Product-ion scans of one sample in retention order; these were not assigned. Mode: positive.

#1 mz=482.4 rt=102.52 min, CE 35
279.3 : 4
465.2 : 100

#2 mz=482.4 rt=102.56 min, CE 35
465.3 : 100

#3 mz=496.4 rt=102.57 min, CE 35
271.1 : 4
283.1 : 12
315.0 : 4
465.2 : 100

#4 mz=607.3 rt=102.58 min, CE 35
487.2 : 5
519.3 : 15
529.3 : 4
547.3 : 100
548.3 : 16
561.2 : 4
575.2 : 4
579.3 : 92
580.4 : 18
589.3 : 5

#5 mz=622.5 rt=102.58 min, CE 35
275.2 : 27
277.1 : 15
291.3 : 13
293.1 : 12
295.2 : 19
317.1 : 10
415.4 : 13
466.4 : 10
473.6 : 10
486.4 : 7
515.9 : 13
519.4 : 9
533.3 : 10
535.4 : 9
536.2 : 18
540.8 : 7
554.3 : 8
555.4 : 13
562.4 : 25
563.4 : 29
564.4 : 8
569.6 : 8
573.4 : 12
577.5 : 12
578.5 : 18
579.4 : 15
580.4 : 8
586.8 : 34
587.5 : 14
590.5 : 30
591.3 : 22
593.3 : 16
594.4 : 8
604.0 : 34
604.7 : 100
605.6 : 13

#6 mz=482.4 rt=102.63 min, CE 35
436.3 : 4
465.2 : 100

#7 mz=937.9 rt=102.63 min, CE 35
415.1 : 3
417.1 : 100
431.0 : 40
433.3 : 12
435.1 : 9
449.1 : 10
457.8 : 6
669.2 : 9
685.6 : 19

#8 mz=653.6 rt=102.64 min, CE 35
201.0 : 9
204.9 : 3
215.0 : 7
219.0 : 5
229.0 : 4
243.0 : 4
277.1 : 6
295.2 : 6
305.1 : 4
313.2 : 4
323.2 : 4
327.2 : 5
331.4 : 3
333.3 : 7
341.2 : 6
351.2 : 3
355.2 : 7
369.3 : 10
371.2 : 6
373.1 : 4
383.3 : 46
389.3 : 17
400.7 : 5
401.4 : 9
407.1 : 3
603.5 : 4
604.4 : 3
621.3 : 100
634.7 : 16
635.6 : 25

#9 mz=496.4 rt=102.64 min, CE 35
271.1 : 5
283.2 : 10
315.2 : 4
465.2 : 100

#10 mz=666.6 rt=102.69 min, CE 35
291.3 : 7
295.0 : 5
307.3 : 4
309.3 : 4
311.3 : 4
334.3 : 3
335.3 : 5
389.9 : 3
395.6 : 3
424.3 : 3
541.5 : 3
599.3 : 4
603.5 : 10
617.3 : 7
628.5 : 19
629.3 : 7
630.6 : 5
647.7 : 88
648.6 : 100
649.6 : 4

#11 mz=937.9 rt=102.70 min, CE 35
387.4 : 4
417.1 : 100
431.1 : 55
433.2 : 6
434.7 : 8
435.4 : 12
449.1 : 8
451.1 : 4
458.0 : 5
625.4 : 4
669.3 : 11
685.5 : 31

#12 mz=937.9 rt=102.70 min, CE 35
355.2 : 4
415.2 : 6
417.1 : 100
418.1 : 29
429.4 : 5
431.0 : 49
432.1 : 9
433.3 : 7
435.2 : 12
436.2 : 3
449.3 : 6
450.2 : 5
458.1 : 6
459.1 : 5
669.2 : 11
685.4 : 16
686.5 : 7

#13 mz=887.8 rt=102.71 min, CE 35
315.4 : 4
355.4 : 3
370.6 : 4
371.3 : 9
373.3 : 100
374.2 : 6
391.0 : 29
391.6 : 6
394.0 : 3
401.0 : 5
414.0 : 6
451.3 : 9
507.0 : 4
567.2 : 6
589.0 : 6
625.5 : 68
626.5 : 20
635.7 : 9
642.7 : 12
644.1 : 5
651.2 : 3
679.7 : 13
680.9 : 8
697.4 : 3
707.6 : 5
750.0 : 6
761.4 : 4
764.1 : 4
855.8 : 4
868.6 : 4
869.8 : 8

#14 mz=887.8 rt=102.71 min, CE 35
315.1 : 6
346.2 : 3
371.4 : 24
373.2 : 100
374.3 : 13
375.3 : 6
390.2 : 6
391.0 : 19
412.2 : 9
413.7 : 6
425.4 : 4
625.5 : 67
626.4 : 28
627.2 : 7
635.5 : 11
637.0 : 8
642.8 : 12
720.3 : 3
758.6 : 4
845.6 : 4
860.4 : 4
870.7 : 20

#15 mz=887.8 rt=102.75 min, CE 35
308.3 : 9
355.2 : 5
371.2 : 11
372.3 : 8
373.2 : 100
374.4 : 19
387.0 : 5
389.2 : 13
391.1 : 31
413.9 : 5
557.4 : 8
591.5 : 3
609.5 : 9
625.4 : 49
626.5 : 28
633.9 : 4
635.5 : 23
636.7 : 4
641.9 : 11
642.7 : 28
643.4 : 6
679.8 : 13
691.6 : 4
697.3 : 6
706.5 : 7
755.6 : 4
777.7 : 5
789.7 : 4
835.8 : 4
851.9 : 8
869.3 : 9

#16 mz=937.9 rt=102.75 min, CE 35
319.2 : 3
415.3 : 4
417.1 : 100
431.1 : 83
433.1 : 9
435.1 : 27
449.4 : 5
458.1 : 11
472.2 : 4
630.6 : 3
643.0 : 4
669.4 : 11
685.6 : 36
749.3 : 4
781.8 : 3
919.7 : 5

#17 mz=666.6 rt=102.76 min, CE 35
291.4 : 7
309.1 : 5
334.3 : 5
599.3 : 4
617.3 : 6
622.3 : 4
628.5 : 16
635.5 : 5
647.6 : 73
648.7 : 100

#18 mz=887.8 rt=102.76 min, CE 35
264.2 : 4
343.1 : 3
353.5 : 5
354.7 : 10
357.4 : 4
370.2 : 5
371.3 : 9
372.2 : 9
373.2 : 100
374.1 : 28
390.8 : 29
391.9 : 9
392.8 : 4
413.7 : 6
423.4 : 5
594.4 : 4
624.8 : 11
625.4 : 74
626.5 : 22
635.7 : 23
636.4 : 9
642.2 : 5
643.1 : 13
665.8 : 17
668.3 : 7
679.8 : 4
737.5 : 6

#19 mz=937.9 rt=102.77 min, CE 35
417.1 : 100
418.1 : 25
429.0 : 5
431.0 : 44
432.0 : 11
433.2 : 6
435.1 : 15
448.9 : 8
668.9 : 3
669.7 : 3
685.6 : 12
686.5 : 5

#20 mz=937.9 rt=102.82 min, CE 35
370.9 : 4
417.1 : 100
418.2 : 20
429.1 : 14
431.0 : 52
431.9 : 12
432.9 : 11
435.2 : 22
449.1 : 6
450.1 : 4
458.0 : 9
628.5 : 4
669.2 : 5
685.6 : 20
686.5 : 5
919.7 : 4

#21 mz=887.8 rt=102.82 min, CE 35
296.4 : 3
355.3 : 5
371.2 : 12
372.3 : 4
373.2 : 100
374.4 : 33
389.2 : 7
390.9 : 26
391.6 : 12
392.4 : 5
407.1 : 3
433.3 : 6
550.9 : 5
575.3 : 6
588.5 : 6
607.6 : 6
625.4 : 74
626.6 : 19
635.5 : 23
636.7 : 3
643.4 : 28
681.0 : 3
699.7 : 4
713.5 : 3
730.1 : 4
752.9 : 4
786.5 : 4
826.8 : 6
837.6 : 5
841.7 : 5
843.4 : 4
868.6 : 4
869.8 : 17

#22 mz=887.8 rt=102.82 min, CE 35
263.2 : 4
339.2 : 4
353.2 : 6
355.7 : 6
357.5 : 4
371.3 : 12
373.2 : 100
374.2 : 22
375.1 : 4
389.0 : 10
389.7 : 10
390.7 : 19
391.9 : 18
406.6 : 5
414.1 : 16
427.4 : 7
499.5 : 7
533.1 : 4
609.8 : 8
625.4 : 52
626.5 : 13
635.7 : 20
642.9 : 7
653.5 : 5
666.8 : 4
680.5 : 4
718.7 : 4
771.2 : 4
777.5 : 6
790.5 : 3
791.4 : 4
799.1 : 3
829.3 : 3
844.4 : 8
870.7 : 4

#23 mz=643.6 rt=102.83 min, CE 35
282.5 : 3
301.3 : 4
308.3 : 8
317.2 : 9
327.4 : 5
333.3 : 5
335.3 : 100
336.4 : 20
345.2 : 8
349.4 : 11
351.1 : 3
363.4 : 14
365.3 : 8
367.3 : 5
415.2 : 4
515.4 : 24
516.5 : 3
615.4 : 5
625.5 : 87
626.5 : 12
639.5 : 5
643.5 : 3

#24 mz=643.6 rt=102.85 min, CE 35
301.3 : 6
308.5 : 12
311.0 : 4
317.3 : 15
331.3 : 4
335.4 : 100
336.4 : 27
345.2 : 5
349.3 : 9
363.3 : 24
365.2 : 5
367.3 : 7
389.0 : 4
411.2 : 3
445.9 : 5
471.5 : 4
511.3 : 4
515.4 : 60
516.5 : 6
529.4 : 3
543.4 : 4
573.0 : 10
581.4 : 4
585.5 : 8
594.5 : 5
607.6 : 4
611.5 : 3
625.5 : 94
626.3 : 6
639.5 : 4
640.3 : 3

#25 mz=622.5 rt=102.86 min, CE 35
197.1 : 5
258.9 : 5
281.2 : 6
295.0 : 16
317.2 : 15
322.3 : 6
323.8 : 6
329.3 : 24
330.2 : 13
350.5 : 8
356.6 : 6
357.5 : 14
358.5 : 11
368.3 : 7
383.2 : 6
436.6 : 9
437.6 : 5
509.3 : 24
535.5 : 6
537.5 : 5
553.6 : 7
555.6 : 6
557.1 : 6
560.5 : 6
562.4 : 29
563.4 : 100
564.3 : 7
573.4 : 21
588.1 : 5
590.7 : 8
591.4 : 50
593.3 : 6
595.2 : 11
603.7 : 15
604.5 : 94
605.5 : 57

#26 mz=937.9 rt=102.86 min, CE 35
325.0 : 4
341.1 : 10
341.9 : 4
345.0 : 4
355.0 : 7
356.0 : 8
371.7 : 3
417.1 : 100
418.1 : 100
419.2 : 38
429.1 : 17
430.1 : 27
431.0 : 46
432.1 : 60
433.2 : 18
435.0 : 14
436.1 : 17
437.2 : 4
444.7 : 3
449.0 : 17
450.0 : 9
458.1 : 4
505.6 : 4
647.6 : 5
658.8 : 6
661.7 : 7
669.9 : 6
670.5 : 7
686.1 : 14
687.2 : 11
687.9 : 8
700.7 : 3
809.8 : 6
889.4 : 8
895.9 : 4
921.7 : 9

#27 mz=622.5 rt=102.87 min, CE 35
276.8 : 12
295.1 : 13
315.1 : 19
317.2 : 11
329.1 : 10
330.4 : 16
331.2 : 16
332.2 : 7
333.2 : 31
370.8 : 9
389.6 : 8
403.4 : 5
434.0 : 9
441.4 : 6
449.1 : 6
459.5 : 5
492.4 : 13
497.2 : 7
520.2 : 7
543.1 : 12
546.2 : 6
563.5 : 16
564.3 : 51
565.5 : 7
568.3 : 14
575.4 : 23
582.4 : 5
583.3 : 6
588.5 : 9
589.2 : 8
592.2 : 22
593.3 : 14
594.9 : 5
605.5 : 21
606.5 : 100
607.5 : 28

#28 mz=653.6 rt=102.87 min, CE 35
187.0 : 6
190.8 : 8
201.0 : 29
201.9 : 5
215.1 : 19
219.0 : 11
229.1 : 7
233.0 : 9
260.7 : 6
271.1 : 5
277.2 : 11
293.2 : 7
295.2 : 21
305.1 : 6
313.1 : 8
319.3 : 6
327.0 : 14
331.2 : 7
333.2 : 10
341.2 : 10
355.3 : 27
369.2 : 17
371.3 : 10
373.2 : 8
374.2 : 6
383.2 : 100
384.3 : 38
389.2 : 15
400.6 : 9
401.3 : 26
402.1 : 7
407.0 : 11
605.4 : 14
619.3 : 8
635.5 : 13
636.5 : 22

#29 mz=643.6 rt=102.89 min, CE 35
195.0 : 4
223.0 : 5
277.2 : 5
301.1 : 5
308.2 : 14
309.4 : 4
317.2 : 10
327.1 : 11
335.5 : 100
336.3 : 23
345.2 : 9
349.2 : 11
355.9 : 4
363.2 : 29
365.1 : 17
367.2 : 47
372.1 : 9
415.0 : 4
500.6 : 4
503.3 : 4
514.8 : 8
515.4 : 47
572.8 : 4
576.5 : 5
583.3 : 9
585.7 : 7
594.5 : 4
597.4 : 5
598.3 : 5
599.4 : 8
600.3 : 3
609.2 : 5
611.5 : 3
615.7 : 7
625.3 : 67
626.4 : 9

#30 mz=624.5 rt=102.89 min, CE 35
263.2 : 7
277.2 : 15
295.1 : 40
311.2 : 6
315.2 : 25
317.4 : 18
325.6 : 7
329.1 : 8
331.0 : 21
333.2 : 27
345.3 : 5
367.5 : 9
372.3 : 6
389.7 : 10
425.5 : 9
448.9 : 10
467.0 : 6
489.3 : 5
519.6 : 8
543.3 : 8
564.2 : 46
565.3 : 7
568.3 : 7
571.4 : 6
574.4 : 9
575.0 : 10
578.4 : 7
581.4 : 10
589.0 : 35
589.9 : 6
592.3 : 13
593.3 : 16
596.4 : 6
597.6 : 6
606.3 : 100
607.5 : 42

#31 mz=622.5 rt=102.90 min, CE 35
279.1 : 6
293.2 : 15
294.3 : 7
295.1 : 12
296.1 : 6
305.2 : 8
309.6 : 7
328.0 : 9
329.2 : 19
331.1 : 9
338.3 : 15
347.1 : 7
354.4 : 8
356.3 : 10
357.4 : 9
405.3 : 10
474.4 : 10
489.5 : 11
509.3 : 10
533.2 : 10
535.3 : 6
536.3 : 7
539.2 : 7
562.3 : 33
563.3 : 100
564.5 : 11
572.6 : 9
573.6 : 14
576.7 : 7
587.0 : 42
591.3 : 89
593.6 : 19
595.2 : 15
603.8 : 16
604.5 : 80
605.3 : 75

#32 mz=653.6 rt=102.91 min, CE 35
187.0 : 7
191.0 : 7
201.0 : 24
205.0 : 10
215.1 : 20
216.0 : 6
219.0 : 18
229.0 : 6
233.1 : 9
277.2 : 17
293.2 : 6
295.1 : 12
313.2 : 7
319.3 : 9
327.2 : 7
333.2 : 13
334.2 : 5
341.2 : 9
355.2 : 21
369.2 : 15
370.3 : 5
371.3 : 8
372.4 : 5
383.3 : 100
384.4 : 34
389.3 : 25
390.3 : 8
400.7 : 7
401.3 : 28
402.3 : 8
406.7 : 5
587.4 : 7
605.4 : 7
635.6 : 13
636.5 : 25
637.3 : 6

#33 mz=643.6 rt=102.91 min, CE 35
206.1 : 15
268.8 : 13
283.2 : 18
294.2 : 14
327.3 : 16
335.4 : 93
336.4 : 100
337.4 : 44
345.2 : 12
349.3 : 16
350.4 : 19
353.1 : 26
355.1 : 15
363.5 : 23
364.3 : 13
365.3 : 13
367.3 : 75
368.2 : 40
370.8 : 23
393.4 : 16
401.4 : 13
411.4 : 17
486.3 : 16
516.1 : 47
531.4 : 13
573.8 : 23
574.5 : 13
584.5 : 14
585.4 : 13
595.3 : 16
599.0 : 15
609.2 : 16
612.3 : 20
625.9 : 16
626.5 : 100
627.4 : 71

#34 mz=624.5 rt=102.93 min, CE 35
207.2 : 10
276.2 : 7
277.3 : 32
295.1 : 100
315.2 : 7
317.3 : 22
331.3 : 31
333.3 : 20
371.0 : 18
372.5 : 9
376.3 : 7
449.3 : 14
466.9 : 21
492.2 : 12
506.8 : 7
516.3 : 9
517.5 : 7
518.8 : 9
521.5 : 12
526.1 : 8
541.1 : 6
561.1 : 12
564.3 : 43
565.4 : 19
568.2 : 10
571.4 : 9
574.7 : 19
575.4 : 46
578.6 : 6
589.3 : 81
592.3 : 27
593.5 : 9
596.2 : 8
605.6 : 59
606.5 : 48
607.4 : 42

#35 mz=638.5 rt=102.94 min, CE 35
231.2 : 3
241.2 : 3
259.2 : 10
277.1 : 100
293.3 : 5
294.7 : 18
295.3 : 78
296.2 : 4
413.4 : 3
417.4 : 5
429.2 : 4
431.3 : 6
449.3 : 14
467.3 : 4
471.4 : 4
489.5 : 5
553.5 : 10
571.3 : 17
588.3 : 5
589.3 : 20
603.2 : 5
607.3 : 5
619.7 : 3
620.6 : 8

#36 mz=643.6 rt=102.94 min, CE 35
267.2 : 12
269.0 : 10
301.0 : 12
308.3 : 25
316.4 : 11
327.3 : 10
335.4 : 72
336.4 : 95
337.6 : 27
338.9 : 10
351.3 : 11
357.3 : 17
364.3 : 12
365.2 : 13
366.1 : 39
367.3 : 54
368.3 : 44
371.2 : 16
384.9 : 10
410.1 : 11
463.2 : 12
469.3 : 10
473.4 : 10
496.0 : 11
516.5 : 46
517.3 : 11
524.9 : 11
539.7 : 14
541.7 : 13
559.4 : 10
586.6 : 13
594.9 : 23
604.3 : 12
613.4 : 16
626.3 : 86
627.4 : 100

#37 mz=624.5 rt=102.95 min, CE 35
295.2 : 4
315.3 : 4
317.2 : 5
331.3 : 7
333.3 : 7
371.2 : 5
373.2 : 100
391.0 : 26
414.1 : 5
593.3 : 4
607.4 : 15

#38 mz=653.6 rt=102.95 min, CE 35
187.0 : 14
200.9 : 22
202.0 : 12
204.9 : 6
215.0 : 23
216.1 : 6
219.2 : 9
229.1 : 7
243.2 : 6
277.2 : 20
293.3 : 8
295.3 : 17
296.3 : 9
319.2 : 8
327.3 : 13
333.3 : 18
341.3 : 12
351.0 : 6
355.1 : 25
356.2 : 8
369.0 : 12
371.3 : 14
383.3 : 100
384.3 : 42
389.2 : 12
390.2 : 7
401.2 : 38
402.2 : 13
406.8 : 6
587.2 : 14
601.0 : 9
605.2 : 27
619.4 : 11
623.5 : 13
635.6 : 11
636.5 : 30

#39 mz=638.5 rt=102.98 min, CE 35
241.2 : 5
249.3 : 4
259.2 : 10
277.1 : 95
293.2 : 4
295.1 : 100
431.3 : 7
447.3 : 4
449.4 : 10
453.4 : 3
455.4 : 3
467.0 : 3
471.4 : 7
489.3 : 11
535.5 : 3
553.5 : 9
571.3 : 18
588.6 : 7
589.4 : 14
603.3 : 6
607.4 : 3
620.6 : 6

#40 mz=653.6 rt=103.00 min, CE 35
191.0 : 8
201.0 : 17
205.0 : 15
215.1 : 16
219.0 : 13
228.9 : 8
233.1 : 6
277.1 : 35
278.1 : 27
279.1 : 9
291.0 : 18
292.3 : 8
294.6 : 10
295.3 : 39
296.3 : 22
306.2 : 6
317.2 : 6
327.3 : 8
333.1 : 9
341.2 : 13
355.2 : 9
369.1 : 13
371.2 : 13
373.3 : 7
383.2 : 100
389.3 : 19
401.2 : 20
406.9 : 9
571.6 : 7
579.1 : 6
589.4 : 9
602.8 : 6
603.5 : 7
604.4 : 12
634.6 : 14
635.5 : 48

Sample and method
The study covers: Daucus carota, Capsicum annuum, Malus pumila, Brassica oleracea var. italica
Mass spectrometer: LTQ-FT (Thermo Fisher Scientific)
Run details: organism: Solanum melongena; isolate: KDRI2022_SE62_KP006; tissue: fruit
Project: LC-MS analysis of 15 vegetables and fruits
